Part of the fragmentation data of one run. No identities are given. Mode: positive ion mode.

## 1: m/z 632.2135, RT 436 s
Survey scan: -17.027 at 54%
- s, >40%: 632.212
- m, 10-40%: 221.081, 355.064, 610.321, 614.184
- w, <10%: 147.064, 164.064, 175.058, 186.083, 187.064, 204.088, 233.112, 241.084, 315.167, 338.092, 380.117, 415.046, 427.120

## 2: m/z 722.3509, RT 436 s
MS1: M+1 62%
- s, >40%: 204.084, 362.193
- m, 10-40%: 104.078, 127.027, 202.068, 222.102, 229.109, 335.080, 343.141, 358.153, 361.151, 384.149, 446.179, 477.182, 542.244, 665.847, 674.301, 705.186

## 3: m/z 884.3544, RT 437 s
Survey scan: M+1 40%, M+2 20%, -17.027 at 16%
- s, >40%: 293.119, 425.162
- m, 10-40%: 111.042, 147.069, 188.093, 211.112, 229.120, 239.091, 243.084, 257.106, 275.117, 279.110, 403.160, 411.142, 421.167, 439.175, 517.187, 638.187

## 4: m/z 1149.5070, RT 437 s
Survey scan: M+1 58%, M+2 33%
- s, >40%: 275.114, 279.105, 293.119, 306.139, 654.247, 844.349, 884.915, 959.417
- m, 10-40%: 389.145, 425.162, 574.204, 656.186, 674.305, 675.268, 722.702, 884.163, 884.292, 884.514

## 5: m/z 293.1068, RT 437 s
- s, >40%: 43.020, 44.052, 46.068, 59.053, 60.061, 84.082, 96.049, 100.054, 120.061, 126.053, 127.039, 130.091, 137.092, 143.091, 161.065, 164.078, 173.145, 248.141

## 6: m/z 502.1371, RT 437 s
- s, >40%: 162.079, 173.047, 338.110
- m, 10-40%: 70.069, 97.034, 113.027, 141.021, 144.066, 159.034, 181.986, 201.044, 217.033, 227.987, 241.125, 247.046, 255.057, 296.093, 386.019

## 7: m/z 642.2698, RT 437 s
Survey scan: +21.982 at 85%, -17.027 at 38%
- s, >40%: 642.265
- m, 10-40%: 245.117, 380.147, 513.216, 595.135
- w, <10%: 168.059, 188.095, 276.061, 364.126, 398.159, 413.142, 421.144, 431.102, 441.198, 449.188, 456.203, 495.218, 526.238

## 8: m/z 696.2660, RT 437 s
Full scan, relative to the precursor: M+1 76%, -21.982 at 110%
- s, >40%: 696.262
- m, 10-40%: 324.042, 642.254
- w, <10%: 245.073, 306.178, 331.108, 381.219, 407.134, 421.129, 463.129, 527.167, 546.159, 550.238, 564.177, 608.209, 624.216, 636.225, 642.393

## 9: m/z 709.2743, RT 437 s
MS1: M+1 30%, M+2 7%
- s, >40%: 709.267
- w, <10%: 170.083, 188.091, 231.098, 249.104, 418.181, 665.274

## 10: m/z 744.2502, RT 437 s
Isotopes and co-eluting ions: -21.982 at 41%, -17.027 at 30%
- s, >40%: 709.259
- w, <10%: 665.271

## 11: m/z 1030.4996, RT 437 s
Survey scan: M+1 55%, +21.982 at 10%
- s, >40%: 709.383, 744.234
- m, 10-40%: 204.088, 218.051, 407.106, 637.204, 664.281, 687.240, 696.247, 701.280, 709.723, 735.272, 743.847, 744.342, 744.771, 799.238, 822.225, 891.285

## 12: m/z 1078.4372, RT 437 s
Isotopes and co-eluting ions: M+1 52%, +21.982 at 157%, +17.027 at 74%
- s, >40%: 1030.459, 1078.429
- m, 10-40%: 465.151, 699.276, 709.379, 817.316, 1030.351, 1030.784, 1060.410
- w, <10%: 204.078, 545.197, 591.223, 709.746, 743.981, 744.361, 756.282, 910.374, 932.362

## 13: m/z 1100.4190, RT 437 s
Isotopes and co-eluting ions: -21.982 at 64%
- s, >40%: 1100.409
- m, 10-40%: 1078.420
- w, <10%: 709.401, 817.372, 954.270, 976.129, 978.321, 979.209, 1017.903, 1030.198, 1030.788, 1069.490, 1070.455, 1078.106, 1078.983, 1092.011, 1094.883, 1096.972

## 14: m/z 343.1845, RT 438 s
- s, >40%: 253.160, 343.188
- m, 10-40%: 114.094
- w, <10%: 70.068, 84.084, 97.027, 100.113, 111.049, 163.131, 175.127, 212.140, 240.240

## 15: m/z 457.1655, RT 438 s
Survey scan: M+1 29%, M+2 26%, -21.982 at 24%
- s, >40%: 184.093, 310.115
- m, 10-40%: 70.068, 84.084, 199.116, 210.147, 214.143, 294.243, 326.112, 330.244, 354.225, 370.093, 398.097, 422.292, 439.307, 440.306
- w, <10%: 227.150, 228.129

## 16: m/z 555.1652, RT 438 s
- s, >40%: 343.110, 555.161
- m, 10-40%: 168.068, 169.071, 204.092, 299.123, 376.124, 377.131, 501.120, 519.141, 538.224
- w, <10%: 72.083, 84.044, 110.053, 126.055, 127.041, 138.058, 171.111

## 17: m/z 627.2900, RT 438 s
- s, >40%: 467.214, 498.130
- m, 10-40%: 72.082, 126.069, 186.066, 226.124, 227.107, 283.134, 293.133, 296.088, 297.099, 316.153, 369.083, 380.125, 439.181, 446.099, 455.186, 618.283

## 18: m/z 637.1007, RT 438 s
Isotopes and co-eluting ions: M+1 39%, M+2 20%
- s, >40%: 81.037
- m, 10-40%: 161.057, 305.048, 385.075, 467.208, 467.719, 627.796, 637.108
- w, <10%: 86.100, 137.041, 179.052, 185.091, 204.076, 207.070, 218.047, 229.126, 231.130, 438.142

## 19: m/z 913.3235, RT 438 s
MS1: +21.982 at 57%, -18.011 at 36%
- s, >40%: 188.091
- m, 10-40%: 81.034, 161.059, 247.130, 272.116, 388.098, 446.170, 465.182, 508.151, 526.187, 619.199, 637.289, 637.395, 656.211, 664.231, 681.219, 682.239, 798.245

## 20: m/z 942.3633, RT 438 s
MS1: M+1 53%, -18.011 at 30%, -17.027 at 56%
- s, >40%: 293.126, 403.154, 439.169, 469.157
- m, 10-40%: 111.043, 231.083, 239.085, 257.101, 275.107, 287.070, 323.097, 433.112, 435.117, 451.150, 549.210, 579.175, 615.222, 913.276

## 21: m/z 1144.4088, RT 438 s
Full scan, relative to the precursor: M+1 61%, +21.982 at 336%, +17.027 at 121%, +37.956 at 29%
- s, >40%: 376.119, 394.128, 554.194, 1144.407
- m, 10-40%: 204.088, 942.443, 942.568
- w, <10%: 353.096, 439.160, 486.134, 596.208, 746.168, 794.264, 914.389, 942.939, 948.280, 966.275, 984.299

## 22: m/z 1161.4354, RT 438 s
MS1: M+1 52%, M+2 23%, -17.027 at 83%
- s, >40%: 376.122, 394.134, 554.194
- m, 10-40%: 204.092, 914.393, 942.434, 1144.388
- w, <10%: 138.058, 364.164, 380.155, 536.142, 554.065, 614.229, 751.255, 774.292, 954.335, 984.312, 1144.113

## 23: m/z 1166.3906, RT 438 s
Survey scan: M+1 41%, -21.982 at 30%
- s, >40%: 1166.384
- m, 10-40%: 976.331
- w, <10%: 554.201, 576.159, 613.129, 774.284, 816.292, 899.328, 976.129, 977.266, 984.290, 1006.074, 1006.306, 1122.310, 1122.460, 1144.070, 1144.422, 1162.764

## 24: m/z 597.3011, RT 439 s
- s, >40%: 102.058, 240.050, 355.225, 359.145, 377.150, 561.196, 579.246, 579.405, 580.396
- m, 10-40%: 70.060, 97.026, 114.056, 120.084, 162.076, 196.090, 221.070, 243.099, 244.069

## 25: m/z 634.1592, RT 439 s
- s, >40%: 162.077, 226.014, 227.103, 292.104, 365.108, 505.035, 580.400, 597.306, 597.423, 598.138, 616.139
- m, 10-40%: 186.081, 195.072, 235.058, 240.111, 256.012, 274.094, 290.143

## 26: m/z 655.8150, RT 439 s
- s, >40%: 218.065
- m, 10-40%: 126.059, 421.138, 439.160, 634.277, 655.811
- w, <10%: 84.046, 138.058, 168.064, 200.061, 204.094, 222.108, 236.076, 401.176, 435.117

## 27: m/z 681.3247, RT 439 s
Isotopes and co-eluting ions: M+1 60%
- s, >40%: 305.178, 359.137, 377.155, 681.318
- m, 10-40%: 126.056, 130.087, 218.072, 248.163, 421.126, 435.100, 453.095, 463.168, 523.116, 534.198, 601.311, 655.815, 656.312, 664.448

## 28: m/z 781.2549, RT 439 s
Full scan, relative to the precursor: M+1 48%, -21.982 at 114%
- s, >40%: 781.256
- w, <10%: 197.130, 262.139, 292.109, 305.183, 325.098, 345.117, 359.092, 363.137, 377.155, 387.221, 419.182, 420.097, 507.131, 633.272, 663.253, 681.244, 694.209

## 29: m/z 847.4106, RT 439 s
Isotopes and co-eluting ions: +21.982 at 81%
- s, >40%: 781.229
- w, <10%: 188.084, 348.162, 527.128, 626.173, 698.362, 700.276, 701.157, 717.264, 727.014, 732.283, 763.285, 780.569, 781.386, 781.515, 803.291, 829.154, 845.361

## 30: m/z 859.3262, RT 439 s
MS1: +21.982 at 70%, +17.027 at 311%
- s, >40%: 361.159
- m, 10-40%: 130.086, 172.050, 188.091, 204.080, 219.123, 260.159, 296.078, 343.146, 421.158, 486.215, 499.181, 603.197, 638.176, 779.301, 841.284, 847.372, 847.773

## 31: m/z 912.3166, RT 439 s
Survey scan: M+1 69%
- s, >40%: 86.096, 191.094, 211.061, 218.065, 245.135, 247.130, 325.115, 343.146, 351.116, 361.156, 435.117, 446.173, 464.179, 535.231, 563.226, 681.244, 766.328, 859.322

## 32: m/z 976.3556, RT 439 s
- s, >40%: 912.380, 976.348
- m, 10-40%: 188.093, 204.080, 391.174, 435.126, 553.229, 611.206, 663.217, 681.244, 704.290, 765.006, 773.283, 850.328, 859.063, 859.388, 859.767, 896.304

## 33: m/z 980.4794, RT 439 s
- s, >40%: 486.212
- m, 10-40%: 211.114, 229.121, 258.111, 276.117, 487.222, 504.217, 971.436, 976.309, 976.440
- w, <10%: 181.060, 247.123, 357.145, 504.997, 505.221, 714.335, 716.320, 732.348

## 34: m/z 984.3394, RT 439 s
- s, >40%: 486.212, 504.217, 904.333, 920.927, 971.410, 980.308, 980.418, 980.995
- m, 10-40%: 376.105, 394.137, 419.213, 485.180, 732.321, 818.377, 887.311, 906.980, 912.083, 912.813

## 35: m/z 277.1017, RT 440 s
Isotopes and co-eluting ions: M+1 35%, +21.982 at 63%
- s, >40%: 84.047, 130.052
- m, 10-40%: 70.068, 86.060, 98.978, 102.059, 127.033, 148.059, 196.100
- w, <10%: 100.078, 114.091, 128.071, 149.023, 195.070, 215.145, 223.074

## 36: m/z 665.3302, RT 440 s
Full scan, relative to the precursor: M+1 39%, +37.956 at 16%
- s, >40%: 305.178, 343.152, 361.156, 665.329
- m, 10-40%: 538.198
- w, <10%: 70.068, 72.081, 74.063, 84.083, 104.069, 112.076, 282.043, 283.047, 310.167, 407.222, 409.082, 417.024, 647.171

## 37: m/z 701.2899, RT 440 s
- s, >40%: 305.178, 343.157, 665.336
- m, 10-40%: 70.074, 72.083, 86.098, 147.081, 218.055, 276.115, 325.141, 361.164, 434.186, 435.118, 481.292, 521.032, 559.208, 621.278, 665.441

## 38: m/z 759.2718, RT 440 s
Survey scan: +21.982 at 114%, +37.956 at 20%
- s, >40%: 275.121
- m, 10-40%: 257.115, 264.063, 281.057, 467.139, 485.153, 504.085
- w, <10%: 169.095, 204.088, 213.095, 222.093, 246.062, 274.993, 356.068, 429.077, 430.090, 701.288, 741.263

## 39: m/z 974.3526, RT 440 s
- s, >40%: 275.119, 405.149, 759.284, 956.251, 974.357
- m, 10-40%: 261.114, 387.152, 614.240, 665.213, 710.124, 714.373, 716.038, 723.303, 726.466, 730.984, 759.590, 759.803, 894.216

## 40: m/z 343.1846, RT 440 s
- s, >40%: 253.157, 343.182
- m, 10-40%: 114.092
- w, <10%: 97.030, 175.119, 240.139, 325.179

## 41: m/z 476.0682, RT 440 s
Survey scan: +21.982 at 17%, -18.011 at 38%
- s, >40%: 138.020, 202.062, 253.157, 300.037, 330.075, 343.180, 458.161
- m, 10-40%: 89.064, 111.068, 114.097, 117.096, 133.089, 184.030, 226.085, 282.023, 369.152, 427.268, 440.058

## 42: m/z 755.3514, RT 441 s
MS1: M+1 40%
- s, >40%: 755.346
- m, 10-40%: 387.182, 461.132, 519.253, 555.263, 590.290, 640.296, 678.188, 678.338, 737.341
- w, <10%: 70.069, 147.079, 155.077, 187.098, 206.093, 232.124, 277.094, 369.179

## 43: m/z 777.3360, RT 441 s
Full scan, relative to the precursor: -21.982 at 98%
- s, >40%: 275.123, 555.279, 697.292, 755.365, 759.302
- m, 10-40%: 86.100, 276.131, 325.065, 387.165, 486.134, 583.111, 612.235, 627.144, 648.211, 756.385, 760.108, 768.274, 774.843

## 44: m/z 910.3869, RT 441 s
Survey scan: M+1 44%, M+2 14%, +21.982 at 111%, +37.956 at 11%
- s, >40%: 910.377
- w, <10%: 86.105, 380.119, 513.231, 534.227, 552.211, 563.235, 570.237, 591.246, 663.234, 680.280, 724.292, 759.364, 768.223, 774.878, 777.329, 892.370, 907.572

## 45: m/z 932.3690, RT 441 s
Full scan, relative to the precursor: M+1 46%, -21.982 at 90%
- s, >40%: 932.361
- m, 10-40%: 910.381
- w, <10%: 513.209, 867.212, 914.371, 929.497

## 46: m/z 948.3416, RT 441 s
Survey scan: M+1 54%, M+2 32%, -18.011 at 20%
- s, >40%: 932.352, 948.335
- w, <10%: 738.315, 816.347, 932.455

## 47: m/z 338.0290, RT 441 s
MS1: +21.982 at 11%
- s, >40%: 97.031, 114.093, 127.033, 134.076, 139.034, 156.060, 180.035, 204.032, 222.038, 240.061
- m, 10-40%: 69.033, 72.086, 98.004, 101.063, 115.095, 126.023, 138.026, 157.047

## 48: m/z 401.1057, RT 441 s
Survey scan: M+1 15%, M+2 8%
- s, >40%: 127.034, 168.078, 202.067, 401.102
- m, 10-40%: 170.094, 201.058, 234.037
- w, <10%: 128.039, 156.062

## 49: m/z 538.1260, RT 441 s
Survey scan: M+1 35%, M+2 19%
- s, >40%: 306.052, 334.051, 527.150
- m, 10-40%: 223.061, 231.042, 281.052, 283.048, 289.033, 392.060, 409.084
- w, <10%: 133.055, 147.070, 179.048, 211.020, 222.084, 225.064, 282.056, 317.015

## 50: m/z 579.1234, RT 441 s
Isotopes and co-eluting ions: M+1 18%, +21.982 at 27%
- s, >40%: 399.061, 561.106
- m, 10-40%: 237.014, 306.060, 334.046, 381.053, 417.061, 538.206, 543.101, 561.295
- w, <10%: 97.033, 187.094, 211.103, 283.053, 297.036, 299.023, 308.074, 310.110

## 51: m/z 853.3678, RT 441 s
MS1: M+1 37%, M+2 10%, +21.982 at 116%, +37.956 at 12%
- s, >40%: 399.076, 456.211, 513.224, 552.220, 561.119, 563.238, 579.127, 591.245, 609.261, 667.279, 817.318, 835.351, 850.696

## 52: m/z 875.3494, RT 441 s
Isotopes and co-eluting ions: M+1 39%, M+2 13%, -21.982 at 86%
- s, >40%: 853.358
- w, <10%: 172.095, 534.217, 857.271, 872.641

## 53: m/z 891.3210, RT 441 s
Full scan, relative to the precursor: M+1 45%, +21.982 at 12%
- s, >40%: 875.329

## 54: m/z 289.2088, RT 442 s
- s, >40%: 84.087, 86.101, 100.078, 112.116, 128.074, 130.092, 203.154, 208.172
- m, 10-40%: 46.073, 59.064, 81.068, 99.053, 109.094, 114.098, 127.128, 142.098, 154.074, 160.137

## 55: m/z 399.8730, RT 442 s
- s, >40%: 56.052, 72.084, 97.031, 102.056, 136.069, 137.062, 250.090, 251.106, 299.091, 367.211
- m, 10-40%: 44.052, 70.064, 74.064, 84.080, 86.065, 98.036, 100.116, 112.092

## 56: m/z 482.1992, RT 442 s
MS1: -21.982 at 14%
- s, >40%: 102.093
- w, <10%: 58.069, 70.069, 89.060, 127.036, 133.090, 283.181, 306.126, 339.025, 464.097, 465.217

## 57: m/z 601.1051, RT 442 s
- s, >40%: 601.096
- m, 10-40%: 70.065, 102.096, 407.210, 482.219, 583.128
- w, <10%: 86.101, 89.059, 127.046, 136.061, 157.133, 184.062, 195.107, 217.076, 236.080, 241.122, 283.145, 334.121

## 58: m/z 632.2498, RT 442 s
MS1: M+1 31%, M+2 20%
- s, >40%: 243.101, 260.131, 371.153, 372.147, 373.137, 601.100
- m, 10-40%: 102.060, 114.054, 226.081, 240.100, 258.102, 262.111, 266.112, 355.121, 370.165, 390.163, 440.161, 467.147

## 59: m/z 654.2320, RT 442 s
- s, >40%: 654.232
- m, 10-40%: 147.081, 262.102, 275.161, 380.152
- w, <10%: 70.067, 244.099, 263.107, 266.117, 352.164, 353.151, 381.161, 407.168, 412.148, 488.178, 490.204, 591.229, 592.234

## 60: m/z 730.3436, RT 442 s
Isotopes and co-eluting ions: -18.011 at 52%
- s, >40%: 522.257, 654.232, 730.337
- m, 10-40%: 168.067, 184.069, 204.082, 248.107, 262.100, 275.126, 295.135, 323.139, 393.133, 400.124, 435.155, 477.202, 525.165, 534.217, 539.619

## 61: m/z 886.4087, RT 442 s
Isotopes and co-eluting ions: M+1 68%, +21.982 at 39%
- s, >40%: 811.356
- m, 10-40%: 204.086, 583.270, 673.308, 674.125, 675.107, 681.864, 685.137, 686.292, 694.275, 712.323, 721.266, 729.843, 730.204, 730.375, 730.846, 806.324, 868.367

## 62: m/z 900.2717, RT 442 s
- s, >40%: 342.090, 720.198, 882.249, 886.428
- m, 10-40%: 188.093, 191.086, 204.086, 343.094, 350.150, 452.123, 654.261, 700.070, 702.176, 710.232, 721.183, 741.368, 886.281, 891.447

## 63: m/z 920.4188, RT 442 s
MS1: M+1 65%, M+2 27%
- s, >40%: 920.406
- m, 10-40%: 900.381
- w, <10%: 147.074, 173.081, 342.092, 530.301, 723.230, 791.240, 820.242, 824.397, 840.314, 858.848, 886.340, 886.746, 900.157, 900.689, 900.857, 902.296

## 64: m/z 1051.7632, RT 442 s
- s, >40%: 920.423, 920.807, 1047.007
- m, 10-40%: 563.262, 652.210, 718.257, 861.630, 867.679, 872.139, 877.443, 886.972, 899.841, 900.166, 900.351, 919.869, 920.074, 921.063, 1026.064

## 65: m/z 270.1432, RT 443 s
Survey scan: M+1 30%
- s, >40%: 44.051, 58.071, 70.071, 72.083, 78.989, 82.072, 84.083, 87.043, 89.063, 96.047, 120.084, 126.058, 136.075, 164.040, 165.140, 207.088, 208.084, 224.139

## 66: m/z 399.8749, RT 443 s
- s, >40%: 136.062, 250.092, 251.097
- m, 10-40%: 70.071, 84.084, 97.030, 102.060, 112.091, 130.084, 137.071, 298.090, 355.198
- w, <10%: 44.054, 72.081, 85.028, 86.063, 98.035, 104.075

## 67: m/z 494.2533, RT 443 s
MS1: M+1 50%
- s, >40%: 70.072, 72.086, 130.091, 136.056, 138.056, 183.060, 191.057, 198.147, 202.055, 213.126, 214.103, 223.108, 275.167, 284.047, 301.031, 404.227, 476.217, 477.239

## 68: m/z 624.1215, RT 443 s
- s, >40%: 163.066, 221.089, 399.065, 476.079, 534.220, 579.127
- m, 10-40%: 103.038, 171.092, 175.117, 187.069, 225.051, 295.111, 297.128, 323.129, 369.101, 372.147, 380.160, 381.045

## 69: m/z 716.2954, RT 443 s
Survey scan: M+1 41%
- s, >40%: 56.051, 358.165, 490.182, 491.132, 584.255, 672.280, 712.244, 712.375
- m, 10-40%: 173.128, 204.086, 370.160, 377.157, 471.198, 536.037, 636.213, 653.154, 654.332, 694.189

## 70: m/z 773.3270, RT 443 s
- s, >40%: 508.200, 716.285
- m, 10-40%: 83.049, 86.101, 204.088, 257.085, 275.130, 277.108, 402.144, 407.142, 490.192, 526.208, 654.243, 698.309, 729.217, 737.142, 737.272, 755.299

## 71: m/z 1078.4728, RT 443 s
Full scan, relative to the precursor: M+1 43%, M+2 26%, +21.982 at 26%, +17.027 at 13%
- s, >40%: 306.156
- m, 10-40%: 376.173, 407.165, 508.188, 526.237, 553.254, 675.304, 703.257, 715.822, 755.334, 773.056, 773.232, 773.337, 773.787, 959.402, 981.403, 989.480, 1060.431

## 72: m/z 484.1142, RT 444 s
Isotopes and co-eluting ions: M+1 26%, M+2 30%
- s, >40%: 114.093, 177.034, 355.068
- m, 10-40%: 101.063, 156.066, 194.090, 199.023, 202.065, 209.024, 210.114, 211.018, 212.144, 231.040, 235.030, 337.234, 338.207, 383.265, 413.113

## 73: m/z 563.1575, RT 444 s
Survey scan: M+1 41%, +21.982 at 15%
- s, >40%: 170.090, 401.091, 545.130
- m, 10-40%: 70.067, 84.053, 127.041, 130.050, 131.049, 202.069, 204.086, 330.131, 378.078, 396.086, 446.998, 458.122, 483.139, 484.199, 484.323

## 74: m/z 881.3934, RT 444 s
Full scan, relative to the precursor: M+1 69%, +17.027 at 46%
- s, >40%: 881.380
- m, 10-40%: 201.132, 342.118, 391.171, 521.153, 544.251, 581.744, 590.224, 655.213, 676.268, 694.278, 784.294, 801.296, 863.264
- w, <10%: 599.117, 600.146, 605.310, 612.641

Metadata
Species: Haliotis discus hannai
Acquired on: ABI Sciex 5600 TripleTOF
Acclimation: 30 °C for 62 days
Material: hepatopancreas
Treatment: 31 °C acute heat for 3 hours
Method: positive ion mode, HILIC
Run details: heat exposure: group H exposure to 31°C for 3hours; chromatography: HILIC; Acquity UPLC BEH Amide (100 x 2.1mm, 1.7µm)
Project: Metabolomics Adaptation of Juvenile Pacific Abalone Haliotis discus hannai to Heat Stress
Repository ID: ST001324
